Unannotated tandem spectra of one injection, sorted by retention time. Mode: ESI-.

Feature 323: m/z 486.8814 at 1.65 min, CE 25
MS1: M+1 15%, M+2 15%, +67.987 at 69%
mz;Relative
418.8959;29
402.9178;12
304.9143;72
288.9368;64
202.8889;17
202.1127;13
202.1079;57
202.1010;85
202.0788;999
202.0376;22
174.9560;92
158.9782;26
150.8157;12
109.0083;10

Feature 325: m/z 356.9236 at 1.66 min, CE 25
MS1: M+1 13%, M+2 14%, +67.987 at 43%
mz;Relative
289.9385;20
289.0845;12
288.9368;104
268.8292;14
263.2173;12
202.8870;38
202.1074;51
202.1012;88
202.0788;999
174.9560;186
158.9784;91
146.9611;31
145.8248;11
130.9833;34
127.9180;11
121.8820;16
108.0018;10

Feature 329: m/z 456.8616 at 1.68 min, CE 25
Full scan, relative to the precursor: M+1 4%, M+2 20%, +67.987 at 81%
mz;Relative
346.6618;10
304.9142;134
288.9370;56
272.0725;11
235.9267;11
202.8888;21
202.1186;16
202.1149;14
202.1074;48
202.1011;99
202.0788;999
202.0499;74
202.0444;37
201.0706;16
181.0401;11
174.9560;141
158.9786;41
135.9457;10

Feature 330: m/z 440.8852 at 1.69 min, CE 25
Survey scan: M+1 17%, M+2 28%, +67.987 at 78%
mz;Relative
304.9141;69
288.9370;93
288.3069;12
280.0789;13
272.9593;15
202.1011;104
202.0788;999
202.0499;77
202.0444;38
201.0706;18
174.9560;130
158.9784;40
150.9381;20
129.0556;11
110.9695;18

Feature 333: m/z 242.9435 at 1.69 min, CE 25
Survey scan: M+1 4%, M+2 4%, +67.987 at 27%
mz;Relative
202.8862;38
202.1010;103
202.0788;999
202.0445;49
201.0711;20
174.9561;623
158.9786;70
146.9611;599
130.9835;90
118.9661;49
102.9884;15
99.9419;16

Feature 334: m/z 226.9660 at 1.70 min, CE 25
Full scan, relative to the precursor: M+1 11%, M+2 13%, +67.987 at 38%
mz;Relative
202.1137;39
202.1010;103
202.0788;999
202.0500;100
158.9785;355
157.1061;15
150.9624;16
150.9545;15
150.9377;23
150.9301;14
130.9834;396
121.9175;14
114.9884;25
108.0143;16
102.9884;63
98.1024;21

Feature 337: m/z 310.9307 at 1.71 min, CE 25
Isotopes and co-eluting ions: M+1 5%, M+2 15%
mz;Relative
226.9654;21
202.1693;13
202.1137;35
202.1012;127
202.0788;999
174.9560;394
158.9785;181
150.9428;15
150.9370;18
146.9610;86
130.9835;37
118.0611;13
117.1364;12
77.9892;12

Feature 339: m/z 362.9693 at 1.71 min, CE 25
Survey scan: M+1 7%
mz;Relative
319.9829;19
318.9800;178
226.9659;36
224.2672;13
202.1147;22
202.1012;105
202.0788;999
202.0497;83
202.0447;58
201.0714;21
168.9893;165
158.9784;79
130.9836;22
118.9924;51
84.0873;12
75.0554;11
72.9470;10

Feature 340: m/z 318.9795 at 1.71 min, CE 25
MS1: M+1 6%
mz;Relative
318.9799;377
220.2190;12
202.8869;24
202.1195;15
202.1140;30
202.1074;53
202.1010;112
202.0788;999
168.9893;454
118.9924;192

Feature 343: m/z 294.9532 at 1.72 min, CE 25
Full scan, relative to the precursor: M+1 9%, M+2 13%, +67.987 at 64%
mz;Relative
280.9985;14
226.9659;22
204.9718;13
202.1136;30
202.1013;89
202.0788;999
202.0382;40
179.8277;14
159.9800;21
158.9784;252
130.9834;94
95.0300;12
83.0206;11

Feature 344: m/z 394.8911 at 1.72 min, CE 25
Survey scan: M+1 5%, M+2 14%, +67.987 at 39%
mz;Relative
297.1519;10
287.9425;12
242.9434;42
226.9666;31
202.8874;24
202.1136;30
202.1075;33
202.1011;98
202.0788;999
202.0500;82
202.0431;30
202.0388;28
174.9560;203
159.9802;11
158.9783;72
146.9610;16
136.0751;10
130.9836;15

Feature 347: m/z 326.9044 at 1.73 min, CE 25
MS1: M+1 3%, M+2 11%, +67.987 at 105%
mz;Relative
240.8780;11
202.8879;24
202.1075;45
202.1012;88
202.0788;999
202.0505;60
174.9560;175
165.8127;11
158.9784;54
146.9610;62
132.9735;11
130.9834;20
127.1179;13
111.1295;11

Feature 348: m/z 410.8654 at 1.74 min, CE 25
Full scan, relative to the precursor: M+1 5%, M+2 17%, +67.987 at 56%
mz;Relative
350.7734;10
275.0566;19
259.0802;18
242.9432;36
202.8886;37
202.1075;45
202.1010;88
202.0788;999
202.0442;45
201.0708;15
190.9281;12
174.9560;149
159.9794;11
158.9783;35
150.9396;14
146.9385;14

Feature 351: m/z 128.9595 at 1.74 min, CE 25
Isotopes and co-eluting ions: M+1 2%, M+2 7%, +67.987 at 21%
mz;Relative
124.9224;908
121.3278;834
107.3171;871
71.6122;999
57.5862;813

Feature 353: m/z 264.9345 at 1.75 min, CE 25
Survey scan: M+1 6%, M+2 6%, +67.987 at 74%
mz;Relative
247.2325;13
202.8881;20
202.1013;86
202.0788;999
202.0498;76
133.9750;14
125.1010;14
112.9853;113

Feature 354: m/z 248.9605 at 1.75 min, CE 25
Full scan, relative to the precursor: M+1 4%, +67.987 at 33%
mz;Relative
202.8856;13
202.1074;36
202.1009;85
202.0788;999
202.0504;75
201.0708;19
186.8357;15
139.8268;13
112.9853;106
107.9855;12
98.9388;13
57.9012;14

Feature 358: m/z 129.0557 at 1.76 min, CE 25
mz;Relative
129.0556;999
125.5373;313
104.3749;280
68.1970;307
66.0040;342
63.8694;272
54.5299;265
52.2949;250
51.3831;296

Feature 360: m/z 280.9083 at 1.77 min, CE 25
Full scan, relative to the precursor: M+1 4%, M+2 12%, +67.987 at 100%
mz;Relative
269.7201;14
220.7896;15
202.1075;41
202.1011;98
202.0788;999
125.0826;15
112.9853;48
85.0395;15
84.0542;13

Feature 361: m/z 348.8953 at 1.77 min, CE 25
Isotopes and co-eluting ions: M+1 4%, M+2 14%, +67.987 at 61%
mz;Relative
343.0867;12
323.8613;11
320.8854;11
202.8882;36
202.1262;18
202.1074;46
202.1012;107
202.0788;999
202.0434;57
178.2246;10
161.0731;11
112.9853;132
110.9297;10

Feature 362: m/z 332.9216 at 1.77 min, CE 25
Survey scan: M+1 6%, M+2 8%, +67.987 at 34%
mz;Relative
262.3207;12
234.7557;14
202.8883;45
202.1126;21
202.1079;47
202.1010;98
202.0788;999
150.9441;10
150.9372;18
112.9853;145
99.9552;10
70.9167;12

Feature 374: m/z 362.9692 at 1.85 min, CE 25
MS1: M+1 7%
mz;Relative
318.9799;175
202.8874;25
202.1135;37
202.1075;30
202.1012;101
202.0788;999
202.0500;84
202.0386;34
201.9564;12
174.9868;11
168.9893;161
118.9923;48
97.9577;11
84.0726;12
70.9889;11

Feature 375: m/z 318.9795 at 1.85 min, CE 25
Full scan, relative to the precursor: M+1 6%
mz;Relative
318.9797;324
202.8874;37
202.1135;32
202.1075;38
202.1010;95
202.0788;999
202.0503;88
168.9894;413
118.9924;182
100.0458;11

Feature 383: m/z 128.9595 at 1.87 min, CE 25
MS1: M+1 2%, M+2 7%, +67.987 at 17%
mz;Relative
105.1378;999
91.0993;872
89.8627;886
83.0703;980

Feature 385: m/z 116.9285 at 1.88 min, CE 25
mz;Relative
116.9282;999
99.9255;461
99.0085;11
98.0895;6
87.1048;6
73.0291;77
71.0498;6
59.0135;8

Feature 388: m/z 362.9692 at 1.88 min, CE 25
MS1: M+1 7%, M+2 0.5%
mz;Relative
318.9801;93
270.1794;12
240.8457;11
220.0847;17
211.0247;13
202.8878;14
202.1196;21
202.1074;47
202.1010;97
202.0788;999
202.0441;47
191.8276;10
182.9800;12
168.9893;110
125.9556;10
118.9924;48
112.9853;11

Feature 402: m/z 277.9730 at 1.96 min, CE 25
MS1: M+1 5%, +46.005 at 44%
mz;Relative
277.9735;63
250.9859;18
233.9834;140
202.8880;26
202.1075;49
202.1010;106
202.0788;999
171.9464;60
163.8107;15

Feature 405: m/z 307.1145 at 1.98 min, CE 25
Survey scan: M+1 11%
mz;Relative
307.1151;28
202.8869;22
202.1012;119
202.0788;999
202.0498;100
171.9466;21
145.0981;26
144.9455;25
124.0082;11
101.0242;21
100.0400;37
88.0005;12
86.0244;18
59.0134;27

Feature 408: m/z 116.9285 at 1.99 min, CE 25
mz;Relative
116.9282;999
99.9255;502
99.0084;8
74.0241;9
73.0291;90
69.8850;7
59.0135;9

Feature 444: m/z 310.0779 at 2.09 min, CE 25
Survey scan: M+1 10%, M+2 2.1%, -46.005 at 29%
mz;Relative
262.2317;15
202.8862;52
202.1192;19
202.1143;15
202.1011;104
202.0788;999
202.0503;66
202.0443;50
150.9418;19
150.9332;14
150.9255;16
150.9170;11
150.9095;15
130.0621;63
122.0967;13
88.9876;188
88.0400;74
60.9928;12

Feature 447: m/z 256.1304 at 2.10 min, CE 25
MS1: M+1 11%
mz;Relative
256.1306;138
216.8486;14
212.1405;129
202.8858;16
202.1196;22
202.1074;44
202.1011;100
202.0788;999
202.0499;65
202.0444;50
156.1141;13
150.9407;17
150.9347;15
145.0913;13
122.0159;12
91.8827;13
82.0294;21

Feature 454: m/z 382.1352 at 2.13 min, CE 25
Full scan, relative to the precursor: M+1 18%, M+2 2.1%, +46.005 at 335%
mz;Relative
262.0937;36
202.8886;14
202.1078;65
202.1010;110
202.0788;999
202.0433;43
201.0706;19
162.0771;734
161.0460;14
160.0614;13
144.0665;88
119.0348;16
101.0242;32
100.0402;15
73.0758;12
73.0293;15
71.0133;12

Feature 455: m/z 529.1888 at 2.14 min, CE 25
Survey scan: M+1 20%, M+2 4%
mz;Relative
476.7991;11
287.3237;10
286.2577;11
203.9505;10
202.8879;32
202.1076;55
202.1010;98
202.0788;999
202.0442;49
201.0710;15
172.9862;11
150.9374;14
147.0490;17
146.0457;391
128.0352;21

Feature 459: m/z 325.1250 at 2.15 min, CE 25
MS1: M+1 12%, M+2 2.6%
mz;Relative
264.1476;12
226.2772;13
202.8883;36
202.2192;14
202.1074;45
202.1011;101
202.0788;999
146.0457;43
145.0614;12
138.8621;13
134.0554;11
120.1565;11
115.9852;13
108.8564;11
104.0350;182

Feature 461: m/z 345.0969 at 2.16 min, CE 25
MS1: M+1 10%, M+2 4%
mz;Relative
327.9785;11
280.9837;30
202.1136;39
202.1075;31
202.1012;107
202.0788;999
202.0501;78
185.9527;10
162.0770;37
124.0071;331

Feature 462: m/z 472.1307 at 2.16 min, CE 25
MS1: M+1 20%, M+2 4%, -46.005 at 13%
mz;Relative
213.0530;10
202.8868;20
202.1200;18
202.1135;27
202.1012;94
202.0788;999
202.0500;82
202.0385;29
201.0706;10
150.9398;14
150.9342;15
134.9516;10
132.0077;10
88.9877;168

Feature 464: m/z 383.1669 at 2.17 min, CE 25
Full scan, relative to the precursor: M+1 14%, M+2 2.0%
mz;Relative
202.8884;11
202.1199;13
202.1134;26
202.1080;33
202.1009;72
202.0959;87
202.0788;680
163.0804;55
162.0771;999
144.0664;143
126.0560;19
101.0243;10
100.0403;20

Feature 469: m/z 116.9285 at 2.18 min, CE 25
mz;Relative
116.9282;999
99.9255;475
99.0085;13
97.8979;7
73.0291;121

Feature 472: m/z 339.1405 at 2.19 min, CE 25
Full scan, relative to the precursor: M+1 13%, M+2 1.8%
mz;Relative
226.0809;11
202.8881;30
202.1144;31
202.1012;90
202.0788;999
201.0710;16
125.0951;12
119.0346;27
118.0507;388
117.9284;21
116.9282;48
101.0242;11
74.0244;41

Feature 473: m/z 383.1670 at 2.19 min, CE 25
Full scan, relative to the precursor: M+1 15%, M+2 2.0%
mz;Relative
202.8857;26
202.1077;44
202.1010;89
202.0788;793
202.0431;26
201.0710;20
164.0818;11
164.0387;49
163.0805;89
162.0771;999
150.9555;12
150.9393;18
145.0698;14
144.0665;177
126.0559;29
100.0402;16
82.0659;23

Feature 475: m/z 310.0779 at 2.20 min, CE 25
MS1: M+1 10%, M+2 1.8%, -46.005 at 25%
mz;Relative
202.8859;21
202.1076;41
202.1011;88
202.0788;999
201.9747;16
201.0722;13
175.0166;11
146.0458;12
140.9545;12
130.0620;19
89.0241;38
88.9877;560
88.0400;26
88.0036;13
71.0136;12
60.9926;44

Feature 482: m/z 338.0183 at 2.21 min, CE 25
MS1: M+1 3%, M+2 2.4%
mz;Relative
287.7182;14
264.3066;11
202.1075;41
202.1011;108
202.0788;999
202.0319;27
201.0707;13
117.9283;14
116.9282;178
114.9659;12
65.9613;13
62.0469;12

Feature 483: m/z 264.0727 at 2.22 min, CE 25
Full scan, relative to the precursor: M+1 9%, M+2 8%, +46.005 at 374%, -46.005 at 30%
mz;Relative
202.8886;18
202.1200;18
202.1074;46
202.1012;102
202.0788;999
201.9567;15
175.8458;13
163.0247;48
150.9427;14
150.9371;20
144.0300;51
103.0035;27
101.0240;28
72.9928;24

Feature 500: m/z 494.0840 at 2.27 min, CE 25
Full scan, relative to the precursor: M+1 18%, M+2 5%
mz;Relative
393.0369;13
374.0429;34
333.0149;37
253.9995;14
231.9675;24
213.9799;19
212.9731;84
202.8885;23
202.1074;36
202.1011;103
202.0788;999
202.0505;71
201.0712;19
171.9463;68

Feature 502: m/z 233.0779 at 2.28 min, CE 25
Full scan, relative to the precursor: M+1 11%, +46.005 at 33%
mz;Relative
218.8845;15
202.8880;28
202.1129;19
202.1079;40
202.1010;95
202.0788;999
160.9177;16
143.0460;82
125.0354;23
115.0511;32
111.1060;14
68.9684;12

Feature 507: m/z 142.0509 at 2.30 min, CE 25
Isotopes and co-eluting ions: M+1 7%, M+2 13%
mz;Relative
138.2800;907
137.2015;830
113.3716;741
64.1745;999
62.0439;792
59.3696;744
59.2980;943
58.0294;743
55.4956;827
52.6484;981
51.5146;735

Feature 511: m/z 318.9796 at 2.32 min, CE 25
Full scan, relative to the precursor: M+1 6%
mz;Relative
318.9796;306
275.0103;14
212.9730;147
202.1129;22
202.1074;52
202.1011;109
202.0788;999
201.0711;22
179.8490;13
168.9893;473
162.0457;13
158.9385;28
118.9923;192
114.9484;15
96.9693;46
75.8820;11

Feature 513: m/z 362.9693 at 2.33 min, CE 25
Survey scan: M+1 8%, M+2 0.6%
mz;Relative
342.1860;11
318.9798;165
202.1077;53
202.1012;103
202.0788;999
201.0708;17
168.9893;195
118.9923;67

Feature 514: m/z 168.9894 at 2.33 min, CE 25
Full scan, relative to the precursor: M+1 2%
mz;Relative
168.9893;999
130.7862;28
97.7617;31
97.4860;25
96.1278;24
85.9836;25
58.3873;26
55.2738;28

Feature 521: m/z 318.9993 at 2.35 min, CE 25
mz;Relative
318.9991;53
275.0104;14
240.9663;17
212.9730;204
202.8873;31
202.1139;25
202.1011;99
202.0788;999
182.9630;13
175.0180;13
168.9893;511
158.9387;21
154.9677;16
128.0200;12
118.9924;168
114.9485;19
96.9694;33
68.8999;12

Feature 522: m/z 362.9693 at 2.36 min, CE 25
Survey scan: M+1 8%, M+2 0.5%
mz;Relative
318.9991;20
318.9800;136
212.9725;13
202.8885;39
202.1195;19
202.1074;44
202.1012;107
202.0788;999
202.0441;47
201.0703;17
168.9893;140
155.1605;10
150.9424;15
150.9343;19
148.8741;10
118.9922;42
111.0612;14

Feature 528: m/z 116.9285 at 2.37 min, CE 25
mz;Relative
116.9282;999
99.9255;446
99.0085;12
73.0291;74

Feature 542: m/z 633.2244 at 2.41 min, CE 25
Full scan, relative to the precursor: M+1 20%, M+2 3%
mz;Relative
555.1940;27
513.1841;16
352.1326;13
351.1298;118
247.0824;15
202.1190;15
202.1142;14
202.1075;42
202.1010;102
202.0788;999
202.0501;65
202.0442;46
163.0616;20
161.0455;20
146.0458;36
145.0506;19
127.0399;21
101.0241;24

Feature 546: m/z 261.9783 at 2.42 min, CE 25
mz;Relative
259.7813;14
215.9967;29
202.8890;15
202.1076;41
202.1010;99
202.0788;999
202.0428;41
202.0387;36
201.0708;22
187.9416;16
172.0065;59
171.9463;57
155.0702;14
150.9413;22
150.9353;27
145.9305;15
143.9512;16
102.9485;18

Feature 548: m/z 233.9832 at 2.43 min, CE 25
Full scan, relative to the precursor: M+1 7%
mz;Relative
233.9834;33
202.1080;52
202.1010;77
202.0788;999
189.9935;65
155.9518;21
143.9352;26
143.0460;44
99.9453;21
99.9070;16
95.0341;17
84.9713;16

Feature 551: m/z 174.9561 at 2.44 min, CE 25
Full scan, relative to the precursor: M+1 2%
mz;Relative
146.9610;999
131.0826;95
118.9660;395
51.0373;71

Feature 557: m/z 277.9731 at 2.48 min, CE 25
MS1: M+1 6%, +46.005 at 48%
mz;Relative
277.9731;31
265.0927;14
233.9833;37
222.9629;16
202.8871;23
202.1075;38
202.1012;103
202.0788;999
202.0504;70
201.9593;24
171.9463;105
141.9358;19
108.0434;12
76.9886;14
62.9354;14

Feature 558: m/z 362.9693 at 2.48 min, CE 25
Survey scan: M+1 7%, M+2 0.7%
mz;Relative
318.9990;15
312.0845;11
301.1512;11
219.9674;12
219.2604;13
213.8957;12
212.9729;35
202.1201;20
202.1077;57
202.1012;92
202.0788;999
201.9568;14
201.0708;12
177.8323;10
150.9373;19

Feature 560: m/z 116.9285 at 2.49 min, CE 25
mz;Relative
116.9282;999
99.9255;496
73.0291;41

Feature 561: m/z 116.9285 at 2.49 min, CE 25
mz;Relative
116.9282;999
113.0951;6
100.9256;96
99.9255;466
74.0245;6
73.0291;50
72.0390;5
58.0517;5

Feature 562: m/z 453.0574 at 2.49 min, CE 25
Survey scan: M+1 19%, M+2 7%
mz;Relative
352.1517;11
344.7657;11
342.8767;12
333.0157;28
291.9891;28
273.0417;11
212.9726;25
202.8900;12
202.1989;11
202.1079;56
202.1011;97
202.0788;999
201.0714;13
171.9465;36
150.9375;14
104.0438;10
79.0144;10

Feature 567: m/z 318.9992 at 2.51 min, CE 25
mz;Relative
319.0000;51
275.0106;26
240.9684;12
212.9730;208
202.8875;14
202.1136;39
202.1072;49
202.1013;124
202.0788;999
202.0386;37
201.0708;13
196.8999;13
168.9893;481
158.9388;35
118.9924;164
114.9484;18
96.9695;14
71.0137;14

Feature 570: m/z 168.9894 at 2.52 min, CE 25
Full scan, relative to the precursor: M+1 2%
mz;Relative
168.9893;999
98.9960;53
82.0743;49
62.9358;49

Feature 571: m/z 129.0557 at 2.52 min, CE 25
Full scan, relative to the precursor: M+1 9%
mz;Relative
129.0556;999
109.2191;338
104.0768;307
87.2114;336
67.3890;306
59.3847;340
54.3921;350

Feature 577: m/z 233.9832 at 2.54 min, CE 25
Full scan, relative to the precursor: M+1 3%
mz;Relative
233.9829;28
227.0526;17
202.8879;34
202.1012;115
202.0788;999
202.0499;88
189.9934;58
182.9030;14
167.9529;17
143.9354;32
110.8941;15
110.1342;17
103.9198;32

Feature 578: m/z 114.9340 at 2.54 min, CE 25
mz;Relative
114.9338;999
99.9857;55
97.9310;407
84.9543;53

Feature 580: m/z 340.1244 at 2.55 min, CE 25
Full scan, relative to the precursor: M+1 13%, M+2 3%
mz;Relative
327.7438;15
202.8887;34
202.1137;36
202.1010;105
202.0788;999
202.0500;72
201.0711;13
163.8422;13
123.0917;13
119.0347;274
100.0683;12

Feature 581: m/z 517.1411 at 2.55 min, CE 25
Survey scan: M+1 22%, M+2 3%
mz;Relative
517.1426;170
457.1224;24
439.1093;11
404.0406;10
397.0987;15
355.0885;47
337.0787;13
274.8615;10
202.8850;14
202.1818;10
202.1139;24
202.1012;111
202.0788;999
202.0500;79
202.0380;29
193.0352;31
99.9282;10

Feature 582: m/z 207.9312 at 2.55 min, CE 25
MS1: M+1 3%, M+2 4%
mz;Relative
202.1146;30
202.1012;106
202.0788;999
202.0498;71
202.0449;38
201.0712;16
184.8662;15
150.9670;15
150.9426;16
150.9353;16
145.9305;49
139.9388;12
117.9360;18
112.0736;11
101.9406;68
87.9249;17
68.9788;13

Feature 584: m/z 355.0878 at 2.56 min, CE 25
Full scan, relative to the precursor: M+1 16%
mz;Relative
355.0885;23
243.7913;12
235.0455;15
202.1012;113
202.0788;999
193.0352;24
113.0242;24
78.9400;11

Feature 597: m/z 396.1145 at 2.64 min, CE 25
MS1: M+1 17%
mz;Relative
343.3406;11
335.0432;12
291.9041;13
202.8876;29
202.1187;20
202.1074;46
202.1011;104
202.0788;999
202.0442;51
201.0705;18
175.0247;33
131.0350;15
123.8743;12
121.0900;10
113.0243;22
71.9878;11

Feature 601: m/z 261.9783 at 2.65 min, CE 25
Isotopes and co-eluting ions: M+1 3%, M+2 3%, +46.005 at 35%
mz;Relative
261.9787;16
202.1074;35
202.1012;102
202.0788;999
202.0503;75
201.0706;22
191.8818;34
187.9418;26
173.8713;40
172.0064;16
171.9464;48
170.0141;14
160.9548;15
143.9516;32
141.9354;21
99.9254;41
86.9652;14

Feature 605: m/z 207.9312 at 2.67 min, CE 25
mz;Relative
202.8866;17
202.1135;39
202.1075;31
202.1011;104
202.0788;999
202.0504;84
169.8889;18
150.9410;22
150.9350;26
145.9303;32
117.9358;29
101.9406;63
87.0084;52

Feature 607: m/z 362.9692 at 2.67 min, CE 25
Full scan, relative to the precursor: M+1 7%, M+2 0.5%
mz;Relative
318.9800;120
202.1135;36
202.1079;34
202.1012;107
202.0788;999
202.0501;84
202.0385;34
201.0703;17
168.9893;132
118.9923;38

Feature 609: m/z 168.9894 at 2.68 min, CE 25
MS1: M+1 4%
mz;Relative
168.9893;999
124.9192;42
122.1034;32
77.9873;31
55.9901;30

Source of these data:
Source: Homo sapiens
Instrument: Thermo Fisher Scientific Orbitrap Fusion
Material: infant stool
Clinical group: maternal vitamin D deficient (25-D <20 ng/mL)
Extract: methanol
Run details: sample source: Infant Stool MS Ionization; vitamin d status: Low; chromatography: Reversed phase; Phenomenex Luna C18 (100 mm x 1 mm, 3-micron, 100 angstrom Pore)
Project: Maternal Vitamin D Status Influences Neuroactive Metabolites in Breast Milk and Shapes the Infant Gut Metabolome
